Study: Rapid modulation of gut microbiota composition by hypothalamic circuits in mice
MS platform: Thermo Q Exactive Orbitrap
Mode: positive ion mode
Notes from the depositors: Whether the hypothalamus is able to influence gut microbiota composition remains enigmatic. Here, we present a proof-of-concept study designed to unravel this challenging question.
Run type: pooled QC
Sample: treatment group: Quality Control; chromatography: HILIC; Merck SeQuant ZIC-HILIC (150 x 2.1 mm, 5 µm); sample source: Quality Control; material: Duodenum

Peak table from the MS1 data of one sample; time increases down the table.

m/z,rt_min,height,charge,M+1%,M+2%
125.939,27.61,4.6e4,-,-,-
307.803,27.61,4.2e4,-,-,-
106.069,27.61,2.7e4,-,-,-
186.087,27.61,2.6e4,-,-,-
211.108,27.61,2.6e4,-,-,-
105.044,27.61,2.5e4,-,-,-
137.046,27.66,1.0e6,-,-,-
82.048,27.66,9.0e5,-,-,-
104.071,27.66,6.9e5,-,-,-
123.055,27.66,6.5e5,-,-,-
94.053,27.66,5.4e5,-,-,-
96.064,27.66,5.0e5,-,-,-
67.042,27.66,4.4e5,-,-,-
72.081,27.66,3.9e5,1,6,-
230.915,27.66,1.9e5,-,-,-
80.050,27.66,1.4e5,-,-,-
114.062,27.66,8.5e4,-,-,-
425.337,27.66,6.3e4,-,-,-
81.064,27.66,6.0e4,-,-,-
211.952,27.66,5.4e4,-,-,-
164.967,27.66,4.5e4,-,-,-
105.953,27.66,3.0e4,-,-,-
114.100,27.66,2.7e4,-,-,-
506.493,27.66,2.7e4,-,-,-
217.979,27.66,2.6e4,-,-,-
180.022,27.66,2.6e4,-,-,-
168.113,27.66,2.5e4,-,-,-
308.091,27.66,2.5e4,-,-,-
159.028,27.66,2.3e4,-,-,-
102.091,27.72,5.9e5,-,-,-
62.060,27.72,2.7e5,-,-,-
66.034,27.72,2.3e5,-,-,-
172.956,27.72,2.2e5,-,-,-
96.057,27.72,7.5e4,-,-,-
247.847,27.72,5.7e4,-,-,-
441.340,27.72,3.7e4,-,-,-
142.098,27.72,2.4e4,-,-,-
84.057,27.77,7.2e5,-,-,-
79.990,27.77,4.9e5,-,-,-
60.045,27.77,4.5e5,-,-,-
114.063,27.77,7.6e4,-,-,-
376.341,27.77,2.9e4,-,-,-
132.077,27.82,3.7e5,-,-,-
758.569,27.82,1.4e5,-,-,-
82.053,27.82,8.0e4,-,-,-
105.110,27.82,3.4e4,-,-,-
104.071,27.93,7.1e5,-,-,-
115.070,27.93,5.2e5,-,-,-
123.055,27.98,6.2e5,-,-,-
83.067,27.98,6.7e4,-,-,-
205.862,27.98,3.1e4,-,-,-
172.108,27.98,2.7e4,-,-,-
116.071,28.04,1.2e6,-,-,-
84.057,28.04,8.0e5,-,-,-
102.091,28.04,7.7e5,-,-,-
72.081,28.04,4.2e5,-,-,-
120.056,28.04,2.4e5,-,-,-
66.034,28.04,2.3e5,-,-,-
114.062,28.04,8.6e4,-,-,-
269.107,28.04,7.0e4,-,-,-
400.321,28.04,5.3e4,-,-,-
480.368,28.04,2.7e4,-,-,-
112.039,28.04,2.7e4,-,-,-
201.865,28.04,2.3e4,-,-,-
183.113,28.04,2.3e4,-,-,-
137.046,28.09,1.1e6,-,-,-
108.068,28.09,6.5e5,-,-,-
62.060,28.09,2.9e5,-,-,-
130.050,28.09,2.1e5,-,-,-
215.979,28.09,9.1e4,-,-,-
355.340,28.09,4.4e4,-,-,-
196.108,28.09,3.8e4,-,-,-
224.892,28.09,3.4e4,-,-,-
392.315,28.09,3.2e4,-,-,-
372.289,28.09,3.1e4,-,-,-
520.333,28.09,2.8e4,-,-,-
159.113,28.09,2.5e4,-,-,-
123.055,28.14,6.5e5,-,-,-
213.983,28.14,2.6e5,-,-,-
110.020,28.14,1.9e5,-,-,-
225.959,28.14,1.0e5,-,-,-
110.060,28.14,5.9e4,-,-,-
305.806,28.14,3.0e4,-,-,-
91.052,28.14,2.9e4,-,-,-
124.039,28.14,2.7e4,-,-,-
158.093,28.14,2.4e4,-,-,-
396.311,28.14,2.4e4,-,-,-
172.097,28.14,2.4e4,-,-,-
104.071,28.19,7.2e5,-,-,-
84.044,28.19,8.3e4,-,-,-
73.084,28.19,2.6e4,-,-,-
152.118,28.19,2.4e4,-,-,-
84.057,28.25,7.4e5,-,-,-
83.081,28.25,2.3e5,-,-,-
60.045,28.30,6.0e5,-,-,-
61.040,28.30,3.8e5,-,-,-
215.125,28.30,3.0e4,-,-,-
368.316,28.30,2.5e4,-,-,-
324.289,28.47,4.9e4,-,-,-
198.087,28.47,3.2e4,-,-,-
127.033,28.47,2.4e4,-,-,-
203.862,28.47,2.4e4,-,-,-
171.113,28.47,2.4e4,-,-,-
84.057,28.52,9.2e5,-,-,-
130.159,28.52,6.9e5,-,-,-
108.068,28.52,6.9e5,-,-,-
108.058,28.52,1.2e5,-,-,-
127.050,28.52,4.8e4,-,-,-
171.076,28.52,4.6e4,-,-,-
191.885,28.52,3.5e4,-,-,-
183.897,28.52,3.2e4,-,-,-
122.071,28.57,2.5e4,-,-,-
186.087,28.57,2.4e4,-,-,-
283.175,28.57,2.4e4,-,-,-
83.080,28.63,2.6e5,-,-,-
204.087,28.63,2.6e4,-,-,-
107.967,28.68,1.1e6,-,-,-
72.081,28.68,5.6e5,-,-,-
115.070,28.68,4.8e5,-,-,-
188.927,28.68,2.8e4,-,-,-
61.040,28.73,4.4e5,-,-,-
60.081,28.73,3.1e5,-,-,-
130.050,28.73,2.7e5,-,-,-
184.933,28.73,1.7e5,-,-,-
84.044,28.73,1.2e5,-,-,-
114.070,28.73,6.7e4,-,-,-
227.956,28.73,6.3e4,-,-,-
280.263,28.73,4.4e4,-,-,-
259.092,28.73,3.1e4,-,-,-
154.086,28.73,2.6e4,-,-,-
64.016,28.79,1.3e6,-,-,-
102.091,28.79,9.2e5,-,-,-
104.071,28.79,7.5e5,-,-,-
83.081,28.79,3.5e5,-,-,-
101.079,28.79,1.8e5,-,-,-
81.042,28.79,1.4e5,-,-,-
158.154,28.79,3.5e4,-,-,-
143.118,28.79,2.7e4,-,-,-
61.048,28.79,2.6e4,-,-,-
158.081,28.79,2.6e4,-,-,-
131.534,28.79,2.4e4,-,-,-
123.055,28.84,7.0e5,-,-,-
85.061,28.84,5.7e4,-,-,-
198.907,28.84,5.6e4,-,-,-
503.501,28.84,3.6e4,-,-,-
352.296,28.84,2.8e4,-,-,-
172.133,28.84,2.8e4,-,-,-
172.108,28.84,2.5e4,-,-,-
295.226,28.84,2.5e4,-,-,-
94.053,28.89,4.7e5,-,-,-
67.042,28.89,3.8e5,-,-,-
196.910,28.89,6.4e4,-,-,-
81.026,28.89,4.2e4,-,-,-
149.071,28.89,2.8e4,-,-,-
222.134,28.89,2.4e4,-,-,-
116.071,28.95,1.4e6,-,-,-
107.967,28.95,9.0e5,-,-,-
115.070,28.95,4.1e5,-,-,-
263.024,28.95,3.2e4,-,-,-
146.060,28.95,2.6e4,-,-,-
74.097,29.00,8.4e5,-,-,-
83.063,29.00,7.7e5,-,-,-
369.351,29.00,7.5e4,-,-,-
81.065,29.00,4.4e4,-,-,-
184.108,29.00,2.6e4,-,-,-
142.948,29.05,3.0e4,-,-,-
226.012,29.05,2.7e4,-,-,-
82.065,29.05,2.4e4,-,-,-
83.058,29.11,8.0e5,-,-,-
95.085,29.11,2.6e4,-,-,-
186.930,29.16,1.1e5,-,-,-
433.284,29.16,2.7e4,-,-,-
60.045,29.21,8.3e5,-,-,-
61.040,29.21,4.8e5,-,-,-
67.042,29.21,3.6e5,-,-,-
102.066,29.21,8.1e4,-,-,-
113.035,29.21,4.7e4,-,-,-
167.056,29.21,3.2e4,-,-,-
211.108,29.21,2.8e4,-,-,-
156.102,29.21,2.5e4,-,-,-
102.091,29.27,9.9e5,1,7,-
74.097,29.27,8.1e5,-,-,-
130.159,29.27,7.4e5,-,-,-
123.055,29.27,5.9e5,-,-,-
62.060,29.27,2.6e5,-,-,-
168.113,29.27,2.8e4,-,-,-
172.097,29.27,2.5e4,-,-,-
480.369,29.27,2.5e4,-,-,-
256.263,29.32,5.3e4,-,-,-
81.049,29.32,4.2e4,-,-,-
782.567,29.32,2.4e4,-,-,-
84.044,29.37,1.1e5,-,-,-
81.042,29.42,1.2e5,-,-,-
331.284,29.42,2.5e4,-,-,-
84.058,29.48,8.6e5,-,-,-
72.081,29.48,5.5e5,-,-,-
76.039,29.48,3.4e5,-,-,-
114.062,29.48,6.1e4,-,-,-
85.077,29.48,3.6e4,-,-,-
122.071,29.48,3.0e4,-,-,-
104.107,29.53,1.3e6,1,7,-
64.016,29.53,1.2e6,-,-,-
74.096,29.53,8.3e5,-,-,-
60.045,29.53,7.2e5,-,-,-
136.062,29.53,6.3e5,-,-,-
123.055,29.53,6.1e5,-,-,-
130.061,29.53,1.0e5,-,-,-
108.058,29.53,9.6e4,-,-,-
355.284,29.53,4.8e4,-,-,-
130.065,29.53,2.8e4,-,-,-
184.108,29.53,2.8e4,-,-,-
114.034,29.53,2.4e4,-,-,-
137.051,29.53,2.3e4,-,-,-
105.042,29.59,1.3e6,-,-,-
198.087,29.59,2.7e4,-,-,-
207.159,29.59,2.5e4,-,-,-
138.103,29.59,2.4e4,-,-,-
108.068,29.75,6.4e5,-,-,-
96.064,29.75,4.3e5,-,-,-
76.039,29.75,3.4e5,-,-,-
83.040,29.75,2.2e5,-,-,-
82.053,29.75,8.3e4,-,-,-
84.044,29.75,7.6e4,-,-,-
95.063,29.80,5.9e4,-,-,-
114.099,29.80,2.4e4,-,-,-
213.123,29.80,2.3e4,-,-,-
66.034,29.85,1.8e5,-,-,-
102.091,29.96,5.4e5,-,-,-
114.063,29.96,6.0e4,-,-,-
83.058,30.02,5.4e5,-,-,-
115.070,30.02,3.6e5,-,-,-
62.060,30.18,2.2e5,-,-,-
105.042,30.23,1.0e6,-,-,-
136.062,30.23,5.6e5,-,-,-
84.057,30.23,4.9e5,-,-,-
76.039,30.23,3.5e5,-,-,-
66.034,30.23,1.8e5,-,-,-
96.057,30.23,7.4e4,-,-,-
114.070,30.23,4.8e4,-,-,-
202.130,30.23,2.4e4,-,-,-
95.064,30.28,4.5e4,-,-,-
82.053,30.39,7.6e4,-,-,-
90.094,30.39,3.4e4,-,-,-
215.125,30.39,2.6e4,-,-,-
114.070,30.55,5.5e4,-,-,-
74.097,30.61,8.4e5,-,-,-
130.159,30.61,7.9e5,-,-,-
108.068,30.61,6.3e5,-,-,-
72.081,30.61,5.4e5,-,-,-
79.990,30.61,3.3e5,-,-,-
60.081,30.61,2.9e5,-,-,-
83.080,30.72,1.4e5,-,-,-
95.063,30.72,5.0e4,-,-,-
82.048,30.77,7.6e5,-,-,-
96.064,30.77,4.2e5,-,-,-
115.070,30.77,3.7e5,-,-,-
164.107,30.88,2.3e4,-,-,-
82.053,30.93,8.6e4,-,-,-
81.026,30.93,4.9e4,-,-,-
108.057,31.04,7.9e4,-,-,-
130.159,31.09,8.3e5,-,-,-
74.097,31.09,7.9e5,-,-,-
82.048,31.09,7.2e5,-,-,-
137.046,31.09,6.5e5,-,-,-
96.064,31.09,3.9e5,-,-,-
61.040,31.09,2.2e5,-,-,-
76.039,31.15,3.4e5,-,-,-
114.072,31.15,4.5e4,-,-,-
82.048,31.25,6.9e5,-,-,-
83.040,31.25,1.7e5,-,-,-
105.042,31.36,1.1e6,-,-,-
146.980,31.36,9.3e5,-,-,-
108.068,31.36,6.1e5,-,-,-
104.071,31.36,5.6e5,-,-,-
83.058,31.36,4.3e5,-,-,-
62.060,31.36,2.4e5,-,-,-
83.081,31.36,1.8e5,-,-,-
330.279,31.36,2.5e4,-,-,-
102.091,31.41,4.9e5,-,-,-
84.057,31.41,4.9e5,-,-,-
61.040,31.41,2.1e5,-,-,-
74.096,31.47,8.5e5,-,-,-
66.034,31.47,1.8e5,-,-,-
84.044,31.47,1.1e5,-,-,-
72.081,31.52,6.1e5,-,-,-
123.055,31.52,4.3e5,-,-,-
76.039,31.52,3.2e5,-,-,-
60.081,31.52,3.0e5,-,-,-
108.057,31.52,7.4e4,-,-,-
95.063,31.52,5.6e4,-,-,-
254.160,31.52,2.6e4,-,-,-
112.896,31.52,2.6e4,-,-,-
143.118,31.52,2.4e4,-,-,-
103.050,31.57,2.5e4,-,-,-
348.310,31.68,2.3e4,-,-,-
105.042,31.74,1.1e6,-,-,-
66.034,31.74,1.7e5,-,-,-
250.178,31.74,2.6e4,-,-,-
138.116,31.74,2.3e4,-,-,-
146.980,31.79,1.2e6,-,-,-
137.046,31.79,6.6e5,-,-,-
94.053,31.79,4.4e5,1,13,-
96.064,31.79,4.0e5,-,-,-
60.081,31.79,3.2e5,-,-,-
84.044,31.79,1.0e5,-,-,-
104.107,31.84,1.0e6,1,5,-
123.055,31.84,4.5e5,-,-,-
83.081,31.90,1.9e5,-,-,-
83.058,31.95,4.5e5,-,-,-
84.058,32.01,4.0e5,-,-,-
94.053,32.28,4.4e5,-,-,-
90.094,32.28,2.8e4,-,-,-
62.060,32.33,1.9e5,-,-,-
84.044,32.33,9.0e4,-,-,-
74.097,32.38,8.5e5,-,-,-
137.046,32.38,5.8e5,-,-,-
104.071,32.44,6.2e5,-,-,-
76.039,32.44,3.2e5,-,-,-
140.070,32.44,3.0e4,-,-,-
123.055,32.49,4.1e5,-,-,-
81.065,32.55,4.3e4,-,-,-
83.080,32.60,1.1e5,-,-,-
66.034,32.65,1.6e5,-,-,-
